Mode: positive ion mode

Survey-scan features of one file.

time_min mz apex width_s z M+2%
12.15 660.489 2.9e1 6 - -
12.16 184.989 5.7e1 3 - -
12.16 542.425 5.0e1 15 - -
12.16 130.966 2.8e1 5 - -
12.17 335.276 7.0e1 4 - -
12.17 498.404 6.3e1 42 - -
12.17 115.967 3.8e1 27 - -
12.18 572.444 8.8e1 23 - -
12.18 380.326 5.4e1 12 - -
12.19 616.473 5.5e1 10 - -
12.19 424.361 3.1e1 12 - -
12.20 396.337 7.6e1 8 - -
12.22 441.361 4.1e1 10 - -
12.23 335.284 8.1e1 14 - -
12.23 542.434 4.7e1 8 - -
12.23 529.425 4.7e1 6 - -
12.23 101.071 3.6e1 13 - -
12.23 277.178 3.2e1 6 - -
12.25 454.378 6.8e1 20 - -
12.26 291.253 3.1e1 10 - -
12.28 485.392 4.6e1 7 - -
12.29 396.334 8.0e1 10 - -
12.29 366.323 5.9e1 18 - -
12.29 141.958 3.5e1 5 - -
12.29 153.953 3.4e1 13 - -
12.29 349.298 3.3e1 10 - -
12.30 410.352 8.2e1 11 - -
12.30 335.279 6.9e1 10 - -
12.30 379.306 6.8e1 11 - -
12.30 445.320 3.9e1 8 - -
12.30 277.184 3.5e1 9 - -
12.30 335.283 7.1e1 9 - -
12.30 423.334 4.6e1 12 - -
12.30 556.442 4.3e1 11 - -
12.31 141.962 5.4e1 21 - -
12.32 401.290 4.1e1 6 1 -
12.32 141.988 3.3e1 6 - -
12.34 128.954 3.5e1 20 - -
12.35 542.432 2.8e1 8 - -
12.36 277.180 4.5e1 6 - -
